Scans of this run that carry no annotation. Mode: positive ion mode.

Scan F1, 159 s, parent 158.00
- DOMINANT (50-100%): 97.0081; 125.0027
- MAJOR (20-50%): 106.9924
- MINOR (5-20%): 78.9977; 139.0182

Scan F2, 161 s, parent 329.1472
- DOMINANT (50-100%): 329.1475
- MINOR (5-20%): 182.0790; 188.0685
- TRACE (0-5%): 65.7464

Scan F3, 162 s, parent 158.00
- DOMINANT (50-100%): 125.0028
- MAJOR (20-50%): 97.0082; 106.9924
- MINOR (5-20%): 78.9978; 139.0183

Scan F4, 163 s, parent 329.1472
- DOMINANT (50-100%): 329.1471
- MINOR (5-20%): 182.0791; 188.0682
- TRACE (0-5%): 54.9230; 70.0660; 98.9844; 213.2461; 301.0368; 311.0533

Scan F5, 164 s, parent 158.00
- DOMINANT (50-100%): 125.0028
- MAJOR (20-50%): 97.0082; 106.9924
- MINOR (5-20%): 78.9978; 139.0184

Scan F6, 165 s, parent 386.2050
- DOMINANT (50-100%): 386.2054
- MINOR (5-20%): 188.0683; 239.1371
- TRACE (0-5%): 150.0530

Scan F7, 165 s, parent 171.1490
- DOMINANT (50-100%): 72.0816
- MAJOR (20-50%): 171.1493
- MINOR (5-20%): 55.0551; 72.0452; 89.0716
- TRACE (0-5%): 83.0863

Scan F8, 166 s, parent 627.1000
- DOMINANT (50-100%): 308.0656; 627.1033
- MINOR (5-20%): 342.0271

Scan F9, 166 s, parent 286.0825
- DOMINANT (50-100%): 286.0836
- MAJOR (20-50%): 243.0653; 271.0601
- TRACE (0-5%): 197.0598; 213.0549

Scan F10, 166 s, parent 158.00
- DOMINANT (50-100%): 125.0028
- MAJOR (20-50%): 97.0082; 106.9924
- MINOR (5-20%): 78.9977
- TRACE (0-5%): 139.0182

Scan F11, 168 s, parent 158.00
- DOMINANT (50-100%): 125.0028
- MAJOR (20-50%): 97.0082; 106.9924
- MINOR (5-20%): 78.9977; 139.0183

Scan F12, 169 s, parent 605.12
- DOMINANT (50-100%): 286.0836
- MAJOR (20-50%): 243.0651; 271.0600
- MINOR (5-20%): 277.0253; 320.0449
- TRACE (0-5%): 305.0208; 605.1185

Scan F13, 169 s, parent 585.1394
- DOMINANT (50-100%): 286.0836
- MAJOR (20-50%): 243.0651; 271.0602

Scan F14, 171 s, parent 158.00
- DOMINANT (50-100%): 97.0081; 125.0028
- MAJOR (20-50%): 106.9924
- MINOR (5-20%): 78.9977; 139.0182

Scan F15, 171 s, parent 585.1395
- DOMINANT (50-100%): 286.0836
- MAJOR (20-50%): 243.0653; 271.0600

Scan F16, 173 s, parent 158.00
- DOMINANT (50-100%): 125.0028
- MAJOR (20-50%): 97.0082; 106.9924
- MINOR (5-20%): 78.9977
- TRACE (0-5%): 139.0184

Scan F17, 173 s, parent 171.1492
- DOMINANT (50-100%): 72.0452; 89.0716; 171.1494
- MINOR (5-20%): 55.0551; 69.0706; 72.0816; 83.0863; 148.0185
- TRACE (0-5%): 97.0081; 135.1171

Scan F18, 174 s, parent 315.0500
- DOMINANT (50-100%): 315.0501
- MAJOR (20-50%): 297.0396
- MINOR (5-20%): 213.0549; 255.0287; 272.0315; 300.0267
- TRACE (0-5%): 227.0337; 244.0369; 245.0437; 273.0394

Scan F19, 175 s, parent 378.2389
- DOMINANT (50-100%): 72.0816; 86.0971; 185.1649; 213.1598
- MINOR (5-20%): 69.0706; 120.0811; 166.0862; 265.1554; 378.2389

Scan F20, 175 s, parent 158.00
- DOMINANT (50-100%): 97.0081; 125.0027
- MAJOR (20-50%): 106.9924
- MINOR (5-20%): 78.9977
- TRACE (0-5%): 139.0182; 158.0030

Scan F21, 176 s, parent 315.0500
- DOMINANT (50-100%): 315.0500
- MAJOR (20-50%): 297.0395
- MINOR (5-20%): 213.0544; 255.0289; 272.0316; 300.0266
- TRACE (0-5%): 244.0365; 245.0455; 273.0388; 283.0248

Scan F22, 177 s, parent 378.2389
- DOMINANT (50-100%): 72.0815; 86.0971; 185.1649; 213.1598
- MAJOR (20-50%): 378.2393
- MINOR (5-20%): 69.0707; 120.0812; 166.0862; 279.1702
- TRACE (0-5%): 55.0551

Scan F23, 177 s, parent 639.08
- DOMINANT (50-100%): 320.0446
- MAJOR (20-50%): 277.0268
- MINOR (5-20%): 305.0205

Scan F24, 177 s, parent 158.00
- DOMINANT (50-100%): 125.0027
- MAJOR (20-50%): 97.0081; 106.9924
- MINOR (5-20%): 78.9977; 139.0183

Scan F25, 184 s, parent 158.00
- DOMINANT (50-100%): 125.0028
- MAJOR (20-50%): 97.0082; 106.9924
- MINOR (5-20%): 78.9977
- TRACE (0-5%): 139.0184

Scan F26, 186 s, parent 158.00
- DOMINANT (50-100%): 125.0028
- MAJOR (20-50%): 97.0081; 106.9924
- MINOR (5-20%): 78.9977; 139.0182

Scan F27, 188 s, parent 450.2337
- DOMINANT (50-100%): 155.0704; 433.2074
- MAJOR (20-50%): 450.2332
- MINOR (5-20%): 55.0552; 83.0499; 111.0445; 113.0601; 173.0811; 217.1073; 389.1798

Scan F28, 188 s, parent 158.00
- DOMINANT (50-100%): 125.0028
- MAJOR (20-50%): 97.0081; 106.9924
- MINOR (5-20%): 78.9977; 139.0183
- TRACE (0-5%): 148.0186

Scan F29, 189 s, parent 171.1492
- DOMINANT (50-100%): 72.0452; 89.0716; 171.1494
- MINOR (5-20%): 55.0551; 83.0863; 97.0083; 148.0186
- TRACE (0-5%): 126.9556; 130.0081; 144.9662

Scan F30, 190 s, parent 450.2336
- DOMINANT (50-100%): 155.0704; 433.2073
- MAJOR (20-50%): 450.2329
- MINOR (5-20%): 55.0552; 83.0499; 111.0446; 113.0599; 173.0811; 217.1075; 389.1818

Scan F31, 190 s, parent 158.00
- DOMINANT (50-100%): 125.0028
- MAJOR (20-50%): 97.0082; 106.9924
- MINOR (5-20%): 78.9977; 139.0183
- TRACE (0-5%): 158.0028

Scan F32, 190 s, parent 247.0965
- DOMINANT (50-100%): 229.0860; 247.0966
- MAJOR (20-50%): 201.0911
- MINOR (5-20%): 186.0679; 190.0625; 198.0672; 205.0861; 214.0623
- TRACE (0-5%): 158.0726; 171.0804

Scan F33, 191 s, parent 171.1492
- DOMINANT (50-100%): 72.0452; 89.0716; 171.1493
- MINOR (5-20%): 55.0551; 83.0863; 97.0081; 148.0183
- TRACE (0-5%): 69.0706; 126.9556; 130.0080

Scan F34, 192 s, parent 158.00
- DOMINANT (50-100%): 125.0027
- MAJOR (20-50%): 97.0081; 106.9924
- MINOR (5-20%): 78.9977
- TRACE (0-5%): 139.0183

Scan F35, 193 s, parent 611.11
- DOMINANT (50-100%): 611.1075
- MAJOR (20-50%): 292.0707
- MINOR (5-20%): 308.0654; 342.0273
- TRACE (0-5%): 176.0764; 183.9547; 326.0312; 377.4135; 442.8335

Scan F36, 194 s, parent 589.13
- DOMINANT (50-100%): 270.0886; 286.0834
- MAJOR (20-50%): 227.0702; 255.0648
- MINOR (5-20%): 243.0648; 261.0320; 271.0601; 304.0496; 320.0445; 589.1224

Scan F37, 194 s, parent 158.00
- DOMINANT (50-100%): 125.0026
- MAJOR (20-50%): 97.0080; 106.9923
- MINOR (5-20%): 78.9976
- TRACE (0-5%): 139.0182

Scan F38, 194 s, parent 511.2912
- DOMINANT (50-100%): 120.0810
- MAJOR (20-50%): 72.0815; 511.2913
- MINOR (5-20%): 219.1491; 247.1442; 265.1543; 267.1492

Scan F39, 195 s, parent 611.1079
- DOMINANT (50-100%): 308.0653; 611.1064
- MINOR (5-20%): 292.0692; 326.0316
- TRACE (0-5%): 504.5398

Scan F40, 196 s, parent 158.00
- DOMINANT (50-100%): 125.0027
- MAJOR (20-50%): 97.0081; 106.9924
- MINOR (5-20%): 78.9977; 139.0182
- TRACE (0-5%): 102.0919; 148.0187; 158.0029

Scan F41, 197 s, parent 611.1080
- DOMINANT (50-100%): 611.1060
- MAJOR (20-50%): 308.0655
- MINOR (5-20%): 326.0312
- TRACE (0-5%): 158.9407; 171.1980; 292.0716; 540.7072

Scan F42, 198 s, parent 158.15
- DOMINANT (50-100%): 97.0081; 125.0027
- MAJOR (20-50%): 102.0918; 106.9924
- MINOR (5-20%): 57.0707; 78.9977; 139.0182

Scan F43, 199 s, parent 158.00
- DOMINANT (50-100%): 125.0027
- MAJOR (20-50%): 97.0081; 102.0918; 106.9924
- MINOR (5-20%): 57.0707; 78.9977
- TRACE (0-5%): 139.0183

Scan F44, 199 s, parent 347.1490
- DOMINANT (50-100%): 329.1383
- MAJOR (20-50%): 175.0390; 209.0809; 311.1280
- MINOR (5-20%): 107.0495; 163.0389; 201.0546; 257.1176; 285.1125; 347.1496

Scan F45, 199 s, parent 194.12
- DOMINANT (50-100%): 194.1176
- MAJOR (20-50%): 135.0441
- MINOR (5-20%): 58.0660; 107.0496; 170.9729
- TRACE (0-5%): 82.9338; 137.0596; 141.9703

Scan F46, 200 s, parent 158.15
- DOMINANT (50-100%): 125.0027; 158.1540
- MAJOR (20-50%): 97.0081; 102.0918; 106.9924
- MINOR (5-20%): 57.0708; 78.9977
- TRACE (0-5%): 139.0183

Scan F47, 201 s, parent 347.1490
- DOMINANT (50-100%): 329.1383
- MAJOR (20-50%): 175.0390; 209.0805; 311.1276
- MINOR (5-20%): 107.0494; 121.0286; 163.0386; 201.0549; 285.1120; 347.1484

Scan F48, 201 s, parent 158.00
- DOMINANT (50-100%): 125.0028
- MAJOR (20-50%): 97.0082; 106.9924
- MINOR (5-20%): 78.9977; 102.0918; 139.0182
- TRACE (0-5%): 57.0707

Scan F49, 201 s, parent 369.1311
- DOMINANT (50-100%): 369.1311
- MINOR (5-20%): 65.5296; 65.5336; 325.1049
- TRACE (0-5%): 71.2346; 97.4237; 208.4238

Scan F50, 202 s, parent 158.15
- DOMINANT (50-100%): 97.0082; 125.0028
- MAJOR (20-50%): 106.9924
- MINOR (5-20%): 78.9977; 102.0919; 139.0182
- TRACE (0-5%): 148.0185

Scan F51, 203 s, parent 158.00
- DOMINANT (50-100%): 125.0028
- MAJOR (20-50%): 97.0082; 106.9924
- MINOR (5-20%): 78.9977; 102.0919; 139.0183

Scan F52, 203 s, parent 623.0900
- DOMINANT (50-100%): 304.0498; 320.0447
- MAJOR (20-50%): 261.0317; 289.0263
- MINOR (5-20%): 277.0263; 305.0213

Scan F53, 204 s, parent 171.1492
- DOMINANT (50-100%): 72.0452; 89.0716; 171.1493
- MINOR (5-20%): 55.0551; 83.0863; 97.0084; 148.0184
- TRACE (0-5%): 69.0706; 120.0239; 126.9557

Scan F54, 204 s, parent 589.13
- DOMINANT (50-100%): 270.0888
- MAJOR (20-50%): 227.0702; 255.0650
- MINOR (5-20%): 286.0837; 320.0444
- TRACE (0-5%): 271.0608; 277.0274; 589.1270

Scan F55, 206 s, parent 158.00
- DOMINANT (50-100%): 125.0028
- MAJOR (20-50%): 97.0082; 106.9924
- MINOR (5-20%): 78.9977; 139.0183
- TRACE (0-5%): 102.0920

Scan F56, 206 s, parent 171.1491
- DOMINANT (50-100%): 72.0452; 89.0716; 171.1493
- MINOR (5-20%): 55.0551; 83.0862; 97.0083; 148.0183
- TRACE (0-5%): 69.0706; 126.9554; 144.9662

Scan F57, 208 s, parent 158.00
- DOMINANT (50-100%): 97.0082; 125.0028
- MAJOR (20-50%): 106.9924
- MINOR (5-20%): 78.9977
- TRACE (0-5%): 102.0918; 139.0182

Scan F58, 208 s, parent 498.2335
- DOMINANT (50-100%): 498.2346
- TRACE (0-5%): 95.9510; 186.1102; 214.8711; 233.9998; 278.7154; 426.9015

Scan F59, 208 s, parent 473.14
- DOMINANT (50-100%): 149.0235; 473.1444
- MAJOR (20-50%): 193.0497; 385.0919; 429.1183
- MINOR (5-20%): 65.0392; 121.0287; 341.0659; 359.0746
- TRACE (0-5%): 175.0393

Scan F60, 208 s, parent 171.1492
- DOMINANT (50-100%): 72.0452; 89.0716; 171.1493
- MINOR (5-20%): 55.0551; 83.0863; 97.0082; 148.0184
- TRACE (0-5%): 69.0706; 126.9555; 144.9661

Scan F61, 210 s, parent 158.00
- DOMINANT (50-100%): 125.0028
- MAJOR (20-50%): 97.0082; 106.9924
- MINOR (5-20%): 78.9977
- TRACE (0-5%): 102.0919; 139.0182

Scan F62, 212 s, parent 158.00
- DOMINANT (50-100%): 125.0027
- MAJOR (20-50%): 97.0081; 106.9924
- MINOR (5-20%): 78.9977; 139.0182

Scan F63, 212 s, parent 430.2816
- DOMINANT (50-100%): 136.0619; 430.2811
- MINOR (5-20%): 66.0847; 66.0885; 83.0862
- TRACE (0-5%): 55.0550; 69.0704

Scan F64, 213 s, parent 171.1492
- DOMINANT (50-100%): 72.0452; 89.0716; 171.1493
- MINOR (5-20%): 55.0552; 83.0862; 97.0083; 148.0185
- TRACE (0-5%): 69.0705; 130.0079; 135.1170

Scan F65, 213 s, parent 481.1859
- DOMINANT (50-100%): 233.0810; 481.1849
- MAJOR (20-50%): 95.0498; 191.0704
- MINOR (5-20%): 67.0550; 135.0442; 151.0392; 463.1750
- TRACE (0-5%): 249.1116; 369.1318

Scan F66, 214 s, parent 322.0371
- DOMINANT (50-100%): 322.0375
- MAJOR (20-50%): 307.0139
- MINOR (5-20%): 279.0193; 299.0620
- TRACE (0-5%): 242.0526; 251.0244; 266.9994; 283.0300; 290.0105; 291.9910

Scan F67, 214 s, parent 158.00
- DOMINANT (50-100%): 125.0028
- MAJOR (20-50%): 97.0082; 106.9924
- MINOR (5-20%): 78.9977
- TRACE (0-5%): 139.0183

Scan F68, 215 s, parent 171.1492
- DOMINANT (50-100%): 72.0451; 89.0716; 171.1493
- MINOR (5-20%): 55.0551; 83.0862; 97.0083; 148.0184
- TRACE (0-5%): 69.0707; 126.9556; 130.0080

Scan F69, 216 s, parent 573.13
- DOMINANT (50-100%): 270.0888
- MAJOR (20-50%): 227.0703; 255.0656
- MINOR (5-20%): 261.0314; 304.0496
- TRACE (0-5%): 289.0262; 573.1331

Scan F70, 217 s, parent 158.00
- DOMINANT (50-100%): 125.0028
- MAJOR (20-50%): 97.0082; 106.9924
- MINOR (5-20%): 78.9978
- TRACE (0-5%): 139.0184

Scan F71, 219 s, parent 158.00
- DOMINANT (50-100%): 125.0028
- MAJOR (20-50%): 97.0082; 106.9924
- MINOR (5-20%): 78.9977; 139.0183

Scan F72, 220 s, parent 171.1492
- DOMINANT (50-100%): 72.0452; 89.0716; 171.1493
- MINOR (5-20%): 55.0552; 83.0863; 97.0081; 148.0189
- TRACE (0-5%): 69.0707; 120.0236; 126.9554

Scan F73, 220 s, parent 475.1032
- DOMINANT (50-100%): 475.1013
- MAJOR (20-50%): 189.0546; 217.0497; 301.0709; 313.0706
- MINOR (5-20%): 163.0392; 258.0527; 270.0530; 273.0767; 283.0601

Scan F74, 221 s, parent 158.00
- DOMINANT (50-100%): 125.0028
- MAJOR (20-50%): 97.0081; 106.9924
- MINOR (5-20%): 78.9977; 139.0185
- TRACE (0-5%): 148.0187; 158.0029

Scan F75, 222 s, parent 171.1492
- DOMINANT (50-100%): 72.0452; 89.0716; 171.1494
- MINOR (5-20%): 55.0551; 83.0863; 148.0186
- TRACE (0-5%): 69.0706; 97.0080; 126.9554; 144.9661

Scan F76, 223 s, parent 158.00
- DOMINANT (50-100%): 97.0082; 125.0028
- MAJOR (20-50%): 106.9924
- MINOR (5-20%): 78.9978; 139.0183

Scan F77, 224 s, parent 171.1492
- DOMINANT (50-100%): 72.0452; 89.0716; 171.1493
- MINOR (5-20%): 55.0552; 83.0863; 97.0082; 148.0184
- TRACE (0-5%): 126.9557; 130.0081; 144.9660

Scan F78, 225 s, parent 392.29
- DOMINANT (50-100%): 149.0235; 150.0268
- MINOR (5-20%): 57.0708; 71.0863; 167.0342; 168.0372
- TRACE (0-5%): 72.0897; 113.1329; 280.1635

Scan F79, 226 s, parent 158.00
- DOMINANT (50-100%): 125.0028
- MAJOR (20-50%): 97.0082; 106.9924
- MINOR (5-20%): 78.9977
- TRACE (0-5%): 139.0183

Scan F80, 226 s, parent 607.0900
- DOMINANT (50-100%): 304.0498
- MAJOR (20-50%): 261.0314; 289.0263

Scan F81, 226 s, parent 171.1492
- DOMINANT (50-100%): 72.0452; 89.0716; 171.1493
- MINOR (5-20%): 55.0551; 83.0862; 97.0082; 148.0184
- TRACE (0-5%): 69.0706; 130.0078; 144.9663

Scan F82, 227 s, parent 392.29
- DOMINANT (50-100%): 149.0235; 150.0268
- MINOR (5-20%): 57.0708; 71.0863; 167.0340; 168.0373
- TRACE (0-5%): 58.0740; 121.0285; 280.1636

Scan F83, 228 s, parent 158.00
- DOMINANT (50-100%): 125.0028
- MAJOR (20-50%): 97.0082; 106.9924
- MINOR (5-20%): 78.9978; 139.0183
- TRACE (0-5%): 148.0185

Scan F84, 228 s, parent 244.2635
- DOMINANT (50-100%): 244.2638
- MINOR (5-20%): 57.0708; 62.0609; 71.0863
- TRACE (0-5%): 85.1019

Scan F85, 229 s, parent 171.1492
- DOMINANT (50-100%): 72.0452; 89.0716; 171.1494
- MINOR (5-20%): 55.0552; 69.0707; 83.0862; 97.0080; 148.0190
- TRACE (0-5%): 126.9558; 144.9661

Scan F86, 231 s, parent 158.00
- DOMINANT (50-100%): 125.0028
- MAJOR (20-50%): 97.0082; 106.9924
- MINOR (5-20%): 78.9977
- TRACE (0-5%): 139.0183; 148.0185

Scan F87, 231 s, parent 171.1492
- DOMINANT (50-100%): 72.0452; 89.0716; 171.1493
- MINOR (5-20%): 55.0551; 83.0862; 97.0081; 148.0186
- TRACE (0-5%): 69.0707; 129.0698; 130.0081

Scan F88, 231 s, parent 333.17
- DOMINANT (50-100%): 69.0707; 161.0598; 177.0910; 203.0707; 231.1379; 273.1486; 315.1592
- MAJOR (20-50%): 149.0960; 219.1021; 333.1704

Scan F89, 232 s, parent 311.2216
- DOMINANT (50-100%): 275.2009; 293.2113
- MAJOR (20-50%): 67.0551; 83.0862; 95.0861; 99.0809; 133.1012; 155.1068; 175.0969; 257.1894

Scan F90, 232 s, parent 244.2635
- DOMINANT (50-100%): 244.2637
- MINOR (5-20%): 57.0708; 62.0609; 71.0863
- TRACE (0-5%): 85.1019

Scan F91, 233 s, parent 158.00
- DOMINANT (50-100%): 97.0082; 125.0028
- MAJOR (20-50%): 106.9925
- MINOR (5-20%): 78.9978; 139.0184

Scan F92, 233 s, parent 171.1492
- DOMINANT (50-100%): 72.0452; 89.0716; 171.1493
- MINOR (5-20%): 55.0552; 83.0863; 97.0081; 148.0188
- TRACE (0-5%): 66.9424; 69.0707; 130.0082

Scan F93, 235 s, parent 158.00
- DOMINANT (50-100%): 125.0028
- MAJOR (20-50%): 97.0082; 106.9924
- MINOR (5-20%): 78.9978; 139.0184

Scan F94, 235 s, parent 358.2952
- DOMINANT (50-100%): 131.0705
- MAJOR (20-50%): 67.0551; 113.0602
- MINOR (5-20%): 81.0707; 85.0653; 277.2161
- TRACE (0-5%): 95.0498

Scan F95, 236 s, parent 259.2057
- DOMINANT (50-100%): 105.0704; 175.1483; 259.2059
- MAJOR (20-50%): 241.1952
- MINOR (5-20%): 79.0550; 91.0549; 119.0859; 131.0858; 161.1325; 171.1171

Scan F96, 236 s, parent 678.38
- DOMINANT (50-100%): 278.0238; 678.3801
- MAJOR (20-50%): 184.9897; 203.0004; 297.0421; 314.0448; 315.0525; 330.1280; 496.2131
- MINOR (5-20%): 349.1460

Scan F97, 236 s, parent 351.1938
- DOMINANT (50-100%): 351.1915
- MAJOR (20-50%): 187.0277; 333.1729
- MINOR (5-20%): 56.9657; 169.0176; 185.0490; 203.0598
- TRACE (0-5%): 205.0379; 221.0841; 315.1636

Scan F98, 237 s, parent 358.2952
- DOMINANT (50-100%): 113.0602; 131.0705
- MAJOR (20-50%): 67.0551
- MINOR (5-20%): 85.0654; 95.0498; 277.2164
- TRACE (0-5%): 165.1641

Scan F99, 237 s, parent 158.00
- DOMINANT (50-100%): 125.0028
- MAJOR (20-50%): 97.0082; 106.9925
- MINOR (5-20%): 78.9978
- TRACE (0-5%): 139.0185

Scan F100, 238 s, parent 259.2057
- DOMINANT (50-100%): 105.0704; 175.1483; 259.2059
- MAJOR (20-50%): 241.1953
- MINOR (5-20%): 91.0549; 97.0656; 119.0860; 131.0858; 161.1327; 171.1171

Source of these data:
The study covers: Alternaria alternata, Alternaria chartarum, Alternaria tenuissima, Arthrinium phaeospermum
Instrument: Q Exactive Plus
Preparation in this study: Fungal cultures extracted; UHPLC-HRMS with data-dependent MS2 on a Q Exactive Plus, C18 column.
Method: UHPLC-HRMS ddMS2 C18 Q Exactive Plus
Study: environmental fungi dataset 01
